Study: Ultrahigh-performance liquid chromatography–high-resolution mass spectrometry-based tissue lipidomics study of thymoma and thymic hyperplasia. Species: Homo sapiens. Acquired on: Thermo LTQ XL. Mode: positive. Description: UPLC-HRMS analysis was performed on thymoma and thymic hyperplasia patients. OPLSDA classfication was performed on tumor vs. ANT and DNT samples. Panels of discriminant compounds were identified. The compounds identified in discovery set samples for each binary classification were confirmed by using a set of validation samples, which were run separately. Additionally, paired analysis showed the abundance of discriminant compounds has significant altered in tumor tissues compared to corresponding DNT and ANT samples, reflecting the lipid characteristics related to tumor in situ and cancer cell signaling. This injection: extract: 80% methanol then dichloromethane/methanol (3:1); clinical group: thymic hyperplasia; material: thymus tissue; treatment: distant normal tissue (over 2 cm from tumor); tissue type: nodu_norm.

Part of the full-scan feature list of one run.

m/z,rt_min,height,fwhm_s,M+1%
663.450,14.83,4.2e3,17,-
754.653,14.83,4.0e3,17,-
936.761,14.83,3.7e3,17,82
708.510,14.84,7.5e4,32,40
680.478,14.84,2.7e4,35,43
852.679,14.84,1.6e4,8,57
722.626,14.84,1.4e4,6,38
802.663,14.84,1.0e4,12,-
643.632,14.84,9.1e3,55,-
599.578,14.84,8.4e3,23,-
904.711,14.84,6.2e3,11,63
831.692,14.84,5.6e3,10,-
694.594,14.84,5.5e3,7,56
312.016,14.84,5.0e3,58,-
666.600,14.86,2.1e4,9,48
656.580,14.86,1.8e4,44,44
628.548,14.86,8.9e3,51,-
619.525,14.86,7.1e3,12,28
920.752,14.86,4.7e3,15,-
318.299,14.86,4.7e3,16,-
877.727,14.86,3.9e3,14,-
668.617,14.88,6.7e4,6,30
636.626,14.88,3.5e4,7,39
684.611,14.88,2.6e4,16,53
694.631,14.88,1.2e4,7,42
878.740,14.88,4.9e3,16,-
531.348,14.88,4.2e3,34,-
997.306,14.88,3.8e3,9,84
748.641,14.88,3.7e3,5,-
198.687,14.88,3.6e3,29,-
854.697,14.89,6.9e4,7,42
250.956,14.91,4.9e4,117,-
662.642,14.91,6.5e3,22,50
600.517,14.91,6.5e3,33,-
876.724,14.91,5.2e3,10,-
272.937,14.91,4.5e3,35,-
732.610,14.91,4.3e3,20,-
569.567,14.91,4.1e3,27,-
1136.799,14.93,3.9e4,6,71
1153.827,14.93,9.0e3,7,64
